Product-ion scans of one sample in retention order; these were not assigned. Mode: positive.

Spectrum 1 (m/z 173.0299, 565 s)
[97.008,2];
[99.003,10];
[100.112,3];
[104.009,2];
[122.019,62];
[132.004,21];
[145.035,2];
[150.014,100];
[151.018,4];
[173.030,4]

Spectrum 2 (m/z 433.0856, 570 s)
[95.086,4];
[99.044,4];
[105.070,4];
[109.101,4];
[135.081,3];
[147.117,3];
[165.127,5];
[305.172,100];
[306.174,20];
[433.084,18]

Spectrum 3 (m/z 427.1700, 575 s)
[107.085,3];
[133.065,2];
[142.939,100];
[209.807,2];
[279.261,2];
[307.224,2];
[332.005,3];
[368.025,2];
[396.149,3];
[427.172,80]

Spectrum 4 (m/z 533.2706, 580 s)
[135.080,13];
[147.044,8];
[159.080,7];
[173.096,35];
[175.075,6];
[215.106,6];
[217.087,6];
[256.263,15];
[274.274,71];
[533.271,100]

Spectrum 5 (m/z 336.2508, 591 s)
[90.977,1];
[95.086,1];
[107.085,2];
[109.101,1];
[121.101,1];
[123.117,1];
[147.117,1];
[319.193,2];
[319.223,2];
[336.251,100]

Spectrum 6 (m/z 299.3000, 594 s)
[81.070,4];
[95.086,3];
[99.092,5];
[100.076,16];
[119.085,3];
[253.196,4];
[258.279,3];
[265.216,3];
[282.279,100];
[283.282,25]

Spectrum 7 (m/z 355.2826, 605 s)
[81.070,2];
[90.977,3];
[95.085,3];
[119.086,2];
[220.936,2];
[315.193,9];
[318.240,100];
[319.243,39];
[320.246,7];
[355.282,20]

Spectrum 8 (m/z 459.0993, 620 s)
[119.086,5];
[187.111,2];
[223.133,4];
[234.123,8];
[235.130,10];
[313.176,12];
[314.180,4];
[331.188,87];
[332.191,26];
[459.100,100]

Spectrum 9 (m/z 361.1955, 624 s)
[90.977,25];
[293.208,100];
[294.212,25]

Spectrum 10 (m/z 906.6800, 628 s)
[90.977,33];
[99.081,3];
[115.076,5];
[117.091,34];
[158.964,38];
[175.133,13];
[226.952,100];
[362.926,23];
[430.912,24];
[713.302,4]

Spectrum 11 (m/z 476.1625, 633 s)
[150.089,7];
[192.099,24];
[250.141,43];
[318.240,88];
[319.243,24];
[334.235,24];
[348.251,44];
[349.201,12];
[349.256,12];
[476.164,100]

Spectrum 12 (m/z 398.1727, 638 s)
[83.086,4];
[98.984,3];
[101.096,6];
[143.011,2];
[199.073,16];
[299.161,7];
[357.147,100];
[358.150,26]

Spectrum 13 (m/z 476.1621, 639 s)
[164.105,10];
[208.130,7];
[221.154,9];
[264.156,14];
[318.240,80];
[319.243,22];
[334.235,21];
[348.251,37];
[349.254,12];
[476.163,100]

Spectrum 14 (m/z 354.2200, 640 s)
[82.945,3];
[90.977,3];
[95.085,2];
[158.964,1];
[192.100,2];
[313.214,2];
[318.240,21];
[319.242,5];
[324.325,5];
[354.217,100]

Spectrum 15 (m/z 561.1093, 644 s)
[90.977,3];
[357.147,100];
[358.150,26];
[425.135,21];
[426.138,5];
[561.111,6]

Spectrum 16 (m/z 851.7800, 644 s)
[90.977,2];
[91.926,1];
[158.964,1];
[226.952,2];
[345.238,1];
[513.439,16];
[514.442,23];
[515.445,6];
[670.820,1];
[851.773,100]

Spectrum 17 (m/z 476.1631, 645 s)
[136.073,9];
[178.084,33];
[236.126,60];
[237.129,10];
[318.240,100];
[319.244,30];
[334.235,23];
[348.251,53];
[349.255,16];
[476.163,96]

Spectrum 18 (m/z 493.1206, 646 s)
[89.060,2];
[90.977,1];
[133.086,2];
[357.147,100];
[358.150,26];
[365.195,3];
[425.135,7];
[425.214,18];
[426.138,2];
[426.218,5]

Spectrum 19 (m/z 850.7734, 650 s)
[90.976,1];
[106.876,1];
[158.964,1];
[226.950,1];
[507.271,1];
[513.439,55];
[514.441,17];
[805.527,3];
[850.773,100]

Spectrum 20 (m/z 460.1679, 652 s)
[81.070,4];
[95.085,5];
[109.101,3];
[119.086,9];
[180.100,4];
[310.273,6];
[318.240,44];
[319.244,12];
[332.255,100];
[333.259,26]

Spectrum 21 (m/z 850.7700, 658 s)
[77.039,1];
[106.943,1];
[422.146,1];
[453.070,1];
[463.481,1];
[513.439,50];
[514.440,20];
[850.774,100]

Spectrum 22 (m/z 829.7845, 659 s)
[109.101,9];
[154.123,100];
[155.126,17];
[171.149,44];
[172.133,83];
[173.137,6];
[474.430,6];
[475.433,4];
[491.458,4];
[492.457,11]

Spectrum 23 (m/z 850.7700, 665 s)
[174.177,1];
[319.955,1];
[434.281,1];
[454.447,1];
[513.439,46];
[514.438,19];
[611.403,1];
[850.773,100]

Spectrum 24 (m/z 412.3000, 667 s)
[90.976,5];
[95.085,2];
[107.967,2];
[109.101,2];
[115.075,5];
[345.236,2];
[371.163,92];
[372.167,28];
[376.319,100];
[377.322,32]

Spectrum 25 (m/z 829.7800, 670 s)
[109.101,12];
[154.123,97];
[155.126,15];
[171.149,36];
[172.133,100];
[173.137,9];
[474.431,8];
[475.432,6];
[491.454,6];
[492.448,13]

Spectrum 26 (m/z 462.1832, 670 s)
[90.977,54];
[158.964,31];
[226.952,12];
[280.262,13];
[312.289,22];
[313.292,5];
[320.256,80];
[321.259,21];
[334.271,100];
[335.274,27]

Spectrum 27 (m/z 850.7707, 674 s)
[91.927,1];
[107.039,1];
[147.975,1];
[149.853,1];
[513.440,44];
[514.441,16];
[633.280,1];
[850.773,100]

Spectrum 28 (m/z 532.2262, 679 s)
[206.151,9];
[248.162,22];
[306.203,38];
[307.207,9];
[374.303,75];
[375.307,28];
[390.298,20];
[404.314,35];
[405.318,11];
[532.226,100]

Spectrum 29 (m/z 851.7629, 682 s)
[91.927,1];
[142.144,1];
[265.224,1];
[371.164,1];
[498.005,1];
[513.442,6];
[514.436,18];
[515.434,4];
[851.766,100]

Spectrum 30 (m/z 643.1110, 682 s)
[87.044,3];
[90.977,10];
[158.964,6];
[226.951,3];
[371.163,100];
[372.166,26];
[439.150,30];
[440.153,9];
[507.138,4];
[575.283,4]

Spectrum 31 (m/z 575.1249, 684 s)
[90.977,3];
[371.163,100];
[372.166,27];
[439.150,20];
[440.154,7];
[455.334,1]

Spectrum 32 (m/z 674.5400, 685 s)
[90.977,1];
[361.248,4];
[371.163,18];
[372.165,1];
[393.273,33];
[394.276,7];
[439.150,3];
[457.376,19];
[458.382,8];
[674.545,100]

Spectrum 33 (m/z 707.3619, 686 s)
[107.967,1];
[371.165,3];
[495.266,2];
[547.900,1];
[587.410,11];
[588.419,3];
[707.362,100]

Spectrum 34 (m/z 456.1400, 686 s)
[107.967,2];
[116.053,8];
[172.115,9];
[177.128,2];
[184.889,11];
[252.877,9];
[371.163,100];
[372.167,30];
[374.164,5];
[415.188,12]

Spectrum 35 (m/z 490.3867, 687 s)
[82.945,9];
[90.977,18];
[154.123,3];
[158.964,10];
[194.116,3];
[218.920,13];
[226.952,10];
[458.360,71];
[459.365,28];
[490.387,100]

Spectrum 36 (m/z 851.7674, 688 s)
[87.044,2];
[91.925,1];
[194.116,1];
[298.349,1];
[513.439,12];
[514.438,23];
[515.437,5];
[566.181,1];
[815.634,1];
[851.768,100]

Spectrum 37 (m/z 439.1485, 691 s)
[87.044,12];
[90.977,2];
[107.967,2];
[218.919,2];
[371.163,100];
[372.166,30];
[399.204,6]

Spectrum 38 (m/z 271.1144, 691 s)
[124.087,10];
[135.003,57];
[148.087,11];
[149.071,5];
[162.997,13];
[189.113,5];
[230.140,77];
[231.124,32];
[254.247,21];
[271.115,100]

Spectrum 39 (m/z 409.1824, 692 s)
[89.042,5];
[116.053,78];
[117.056,4];
[128.143,3];
[130.068,2];
[156.138,1];
[172.115,100];
[173.119,11];
[204.088,22];
[205.090,3]

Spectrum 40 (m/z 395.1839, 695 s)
[90.976,50];
[107.967,7];
[116.053,10];
[158.964,11];
[172.115,8];
[191.025,5];
[195.123,5];
[269.031,5];
[381.908,5];
[395.183,100]

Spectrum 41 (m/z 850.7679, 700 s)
[91.057,2];
[226.952,2];
[285.009,3];
[299.061,2];
[355.070,5];
[356.071,2];
[359.030,5];
[513.438,43];
[514.442,13];
[850.774,100]

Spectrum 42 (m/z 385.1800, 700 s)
[90.977,7];
[104.008,5];
[107.967,18];
[147.014,5];
[181.950,10];
[263.105,5];
[289.938,5];
[324.327,9];
[368.388,5];
[385.179,100]

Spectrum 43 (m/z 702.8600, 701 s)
[87.044,6];
[90.977,40];
[95.086,1];
[158.964,48];
[159.967,1];
[226.952,100];
[227.955,4];
[294.938,7];
[362.926,22];
[430.915,4]

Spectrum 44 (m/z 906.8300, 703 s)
[90.977,24];
[91.057,11];
[158.964,44];
[167.055,9];
[226.952,100];
[239.095,10];
[362.927,28];
[430.913,22];
[569.500,25];
[906.835,63]

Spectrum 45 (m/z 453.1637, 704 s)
[80.948,5];
[90.977,6];
[158.964,1];
[371.163,11];
[372.167,3];
[385.178,100];
[386.182,32];
[413.209,4];
[413.266,4]

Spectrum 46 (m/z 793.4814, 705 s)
[90.977,16];
[226.952,14];
[385.179,93];
[386.181,39];
[453.165,26];
[454.168,15];
[491.261,40];
[521.154,14];
[543.296,18];
[793.471,100]

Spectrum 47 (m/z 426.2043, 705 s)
[90.975,1];
[142.939,2];
[385.179,100];
[386.182,31];
[426.207,1]

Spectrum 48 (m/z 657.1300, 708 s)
[89.060,12];
[90.977,14];
[133.086,6];
[158.964,10];
[216.922,5];
[226.951,7];
[385.178,100];
[386.182,31];
[453.166,28];
[454.170,9]

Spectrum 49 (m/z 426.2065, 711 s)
[90.977,3];
[385.178,100];
[386.182,33]

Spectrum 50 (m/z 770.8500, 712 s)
[90.977,44];
[158.964,56];
[226.952,100];
[227.955,5];
[294.939,5];
[362.926,21];
[363.931,1];
[430.913,8]

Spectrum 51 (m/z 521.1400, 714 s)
[91.057,16];
[167.055,23];
[299.061,32];
[300.062,22];
[301.059,40];
[302.060,10];
[346.975,13];
[385.178,100];
[386.182,31];
[453.164,8]

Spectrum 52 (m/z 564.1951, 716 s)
[107.967,6];
[209.117,19];
[210.120,12];
[237.112,14];
[281.295,37];
[282.279,95];
[299.305,21];
[309.325,30];
[310.310,100];
[327.336,20]

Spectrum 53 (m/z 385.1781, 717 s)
[90.976,3];
[91.927,2];
[104.009,3];
[107.967,5];
[181.950,4];
[324.326,4];
[385.179,100]

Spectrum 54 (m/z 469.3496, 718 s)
[90.977,7];
[129.988,25];
[158.964,4];
[197.974,5];
[226.950,3];
[265.962,13];
[385.179,7];
[387.175,1];
[428.230,1];
[469.349,100]

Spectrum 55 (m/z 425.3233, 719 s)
[90.978,2];
[343.132,1];
[357.146,4];
[358.151,2];
[385.178,100];
[425.323,43]

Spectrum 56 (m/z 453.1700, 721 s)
[80.948,4];
[90.977,4];
[181.949,1];
[216.922,1];
[371.163,14];
[372.167,4];
[385.179,100];
[386.182,31];
[413.209,8];
[413.267,6]

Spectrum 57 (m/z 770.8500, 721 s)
[90.977,35];
[158.964,49];
[226.952,100];
[227.955,6];
[294.938,3];
[362.927,25];
[430.914,12]

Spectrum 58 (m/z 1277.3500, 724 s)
[91.057,84];
[167.056,55];
[225.043,60];
[239.095,83];
[285.009,32];
[299.061,100];
[300.062,32];
[355.070,55];
[356.070,24];
[359.028,47]

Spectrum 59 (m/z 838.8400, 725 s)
[87.044,8];
[90.977,27];
[158.964,41];
[226.952,100];
[227.954,3];
[294.939,5];
[362.926,24];
[430.914,20];
[431.918,2];
[498.901,2]

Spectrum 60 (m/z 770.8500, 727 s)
[90.977,35];
[158.964,43];
[226.952,100];
[227.956,4];
[294.939,6];
[362.927,25];
[363.931,2];
[430.914,14]

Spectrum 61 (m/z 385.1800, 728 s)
[107.883,5];
[107.967,10];
[116.071,5];
[181.949,8];
[253.983,5];
[268.090,6];
[385.178,100]

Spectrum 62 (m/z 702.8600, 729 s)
[87.044,2];
[90.977,39];
[158.964,50];
[159.968,2];
[226.952,100];
[227.955,5];
[294.938,6];
[362.927,22];
[363.930,2];
[430.914,6]

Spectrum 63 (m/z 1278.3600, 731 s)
[91.058,88];
[167.056,56];
[225.043,52];
[239.095,83];
[285.009,32];
[299.061,100];
[300.061,39];
[355.071,47];
[359.029,45];
[360.030,29]

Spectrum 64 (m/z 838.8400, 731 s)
[87.044,6];
[90.977,32];
[158.964,45];
[226.952,100];
[227.957,5];
[294.939,6];
[362.927,26];
[363.928,1];
[430.914,21];
[498.900,3]

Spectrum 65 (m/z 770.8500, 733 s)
[90.977,32];
[158.964,45];
[226.952,100];
[227.955,4];
[294.939,4];
[362.926,21];
[363.930,1];
[430.914,11];
[691.497,2]

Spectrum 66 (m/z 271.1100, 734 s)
[90.977,6];
[124.087,4];
[135.003,100];
[148.087,5];
[149.071,5];
[162.998,28];
[225.110,8];
[230.140,79];
[231.124,32];
[254.248,16]

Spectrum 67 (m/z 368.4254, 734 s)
[80.948,2];
[86.097,2];
[87.977,2];
[90.977,30];
[104.008,6];
[107.967,6];
[147.014,6];
[158.964,8];
[324.326,68];
[368.425,100]

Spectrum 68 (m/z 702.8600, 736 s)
[87.044,2];
[90.977,36];
[158.964,53];
[226.952,100];
[227.955,4];
[294.938,6];
[362.927,19];
[430.913,5]

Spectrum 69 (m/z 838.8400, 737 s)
[87.044,5];
[90.977,29];
[158.964,41];
[226.952,100];
[227.955,4];
[294.938,5];
[362.927,24];
[363.931,1];
[430.914,17];
[498.905,1]

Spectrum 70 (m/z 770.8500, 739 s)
[90.977,35];
[158.964,45];
[226.952,100];
[227.954,4];
[294.939,4];
[362.927,24];
[363.931,1];
[430.915,12]

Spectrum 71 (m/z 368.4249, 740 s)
[80.948,5];
[87.977,4];
[90.977,24];
[104.008,3];
[107.967,7];
[147.014,6];
[158.964,9];
[216.923,2];
[324.326,69];
[368.425,100]

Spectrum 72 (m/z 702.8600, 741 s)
[87.044,2];
[90.977,40];
[158.964,54];
[226.952,100];
[227.955,5];
[294.938,6];
[362.927,19];
[363.930,2];
[430.913,5]

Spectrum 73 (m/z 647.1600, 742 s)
[90.977,41];
[115.075,36];
[158.964,44];
[175.133,35];
[195.861,35];
[226.951,39];
[377.861,38];
[589.672,36];
[623.416,41];
[647.168,100]

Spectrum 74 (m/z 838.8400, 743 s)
[87.044,4];
[90.977,28];
[91.928,2];
[158.964,43];
[226.952,100];
[227.955,4];
[294.939,4];
[362.927,29];
[430.914,18];
[498.903,1]

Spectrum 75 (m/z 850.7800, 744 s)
[90.977,7];
[119.144,4];
[226.952,6];
[282.853,4];
[513.438,58];
[514.441,17];
[850.774,100]

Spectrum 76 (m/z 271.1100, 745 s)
[90.977,4];
[124.087,6];
[135.003,100];
[148.086,11];
[162.998,20];
[189.113,5];
[225.110,13];
[230.140,71];
[231.125,30];
[254.248,18]

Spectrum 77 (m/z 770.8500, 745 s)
[90.977,33];
[158.964,48];
[226.952,100];
[227.955,4];
[294.939,5];
[362.927,20];
[363.929,1];
[430.914,10];
[431.917,2]

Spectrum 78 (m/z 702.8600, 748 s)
[87.044,3];
[90.977,40];
[158.964,52];
[226.952,100];
[227.956,5];
[294.939,5];
[362.927,22];
[363.928,2];
[430.914,6];
[673.293,2]

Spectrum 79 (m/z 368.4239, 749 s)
[80.948,2];
[90.977,21];
[104.008,2];
[107.967,5];
[147.014,6];
[158.964,6];
[216.922,2];
[233.026,2];
[324.326,47];
[368.426,100]

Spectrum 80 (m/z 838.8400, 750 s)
[87.044,3];
[90.977,29];
[158.964,42];
[226.952,100];
[227.956,4];
[294.939,5];
[362.927,23];
[430.914,19];
[498.900,2];
[771.503,3]

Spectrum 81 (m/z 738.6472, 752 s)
[87.044,6];
[90.977,1];
[134.048,1];
[158.964,1];
[215.847,1];
[441.364,1];
[457.377,56];
[458.380,19];
[538.728,1];
[738.649,100]

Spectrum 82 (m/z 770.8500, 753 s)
[90.977,34];
[158.964,45];
[159.968,2];
[226.952,100];
[227.954,3];
[294.938,5];
[362.926,24];
[363.931,2];
[430.914,12]

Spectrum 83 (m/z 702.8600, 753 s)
[87.044,3];
[90.977,37];
[158.964,49];
[159.968,2];
[226.952,100];
[227.955,5];
[294.939,5];
[362.926,20];
[363.930,2];
[430.913,4]

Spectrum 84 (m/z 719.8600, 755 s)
[87.044,16];
[90.977,41];
[107.967,20];
[158.964,58];
[175.954,9];
[226.952,100];
[243.942,35];
[311.930,8];
[362.927,9];
[379.917,8]

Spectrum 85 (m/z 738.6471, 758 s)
[87.044,3];
[90.977,1];
[158.964,1];
[173.786,1];
[449.535,1];
[457.376,50];
[458.380,16];
[630.399,1];
[738.648,100]

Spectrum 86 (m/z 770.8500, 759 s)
[90.977,33];
[158.964,48];
[226.952,100];
[227.955,4];
[294.938,4];
[362.927,23];
[430.914,12]

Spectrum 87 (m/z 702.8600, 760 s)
[87.044,5];
[90.977,38];
[158.964,50];
[159.967,2];
[226.952,100];
[227.955,5];
[294.938,5];
[362.926,18];
[363.930,2];
[430.913,5]

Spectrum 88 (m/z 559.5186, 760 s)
[90.977,3];
[135.003,1];
[158.964,1];
[163.017,1];
[226.951,1];
[270.978,1];
[296.296,1];
[357.148,1];
[519.261,12];
[559.518,100]

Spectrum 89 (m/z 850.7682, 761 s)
[90.977,2];
[91.927,2];
[226.952,2];
[307.693,1];
[487.192,1];
[513.439,44];
[514.443,17];
[731.142,1];
[743.441,1];
[850.773,100]

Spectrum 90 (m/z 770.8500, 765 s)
[90.977,35];
[109.076,2];
[110.071,2];
[158.964,46];
[226.952,100];
[227.955,3];
[294.939,5];
[362.927,22];
[363.930,2];
[430.914,11]

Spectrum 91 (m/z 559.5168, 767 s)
[82.945,1];
[90.977,2];
[158.965,1];
[218.921,1];
[226.952,1];
[288.127,1];
[356.876,1];
[357.147,1];
[519.261,45];
[559.518,100]

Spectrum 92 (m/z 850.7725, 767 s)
[189.114,3];
[216.921,2];
[335.031,1];
[339.199,1];
[413.019,1];
[443.826,1];
[513.439,57];
[514.443,17];
[704.507,2];
[850.773,100]

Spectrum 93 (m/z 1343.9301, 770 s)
[439.205,58];
[440.205,28];
[495.265,100];
[496.268,92];
[551.329,47];
[552.332,50];
[607.393,51];
[608.394,38];
[663.456,62];
[664.459,62]

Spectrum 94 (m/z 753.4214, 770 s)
[81.032,2];
[87.044,27];
[90.977,7];
[107.967,2];
[146.841,2];
[226.952,8];
[287.895,2];
[600.316,2];
[685.436,100];
[686.439,66]

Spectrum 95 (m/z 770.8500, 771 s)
[90.977,36];
[109.076,2];
[158.964,48];
[159.967,1];
[226.952,100];
[227.955,4];
[294.939,4];
[362.926,24];
[363.931,2];
[430.913,10]

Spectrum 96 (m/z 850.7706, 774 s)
[90.977,2];
[91.928,1];
[158.965,2];
[226.952,2];
[513.438,56];
[514.442,16];
[536.099,1];
[606.533,1];
[829.620,1];
[850.774,100]

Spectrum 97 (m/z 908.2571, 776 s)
[91.057,100];
[158.964,44];
[167.055,50];
[226.952,89];
[239.095,59];
[299.061,60];
[355.070,55];
[359.028,66];
[360.030,41];
[361.027,45]

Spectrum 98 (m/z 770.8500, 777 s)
[90.977,40];
[158.964,50];
[226.952,100];
[227.955,3];
[294.938,4];
[362.927,23];
[363.928,1];
[430.914,12]

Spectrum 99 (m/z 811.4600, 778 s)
[87.044,25];
[158.964,7];
[270.985,17];
[288.998,5];
[329.028,16];
[555.221,28];
[556.227,4];
[583.252,32];
[584.257,8];
[811.459,100]

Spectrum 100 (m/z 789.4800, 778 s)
[87.044,8];
[90.977,9];
[158.964,20];
[226.952,32];
[325.236,9];
[353.267,8];
[430.917,7];
[551.248,6];
[563.463,100];
[564.469,50]

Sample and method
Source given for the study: environmental samples
MS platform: Q Exactive
Study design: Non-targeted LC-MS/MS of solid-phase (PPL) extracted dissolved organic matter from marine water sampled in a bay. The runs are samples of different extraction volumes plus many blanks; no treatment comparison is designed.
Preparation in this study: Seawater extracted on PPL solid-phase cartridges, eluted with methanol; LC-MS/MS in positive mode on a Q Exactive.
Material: seawater dissolved organic matter
Extract: PPL solid-phase extraction
Method: positive mode
Title: Marine DOM Hawaii K-Bay Survey
Keywords: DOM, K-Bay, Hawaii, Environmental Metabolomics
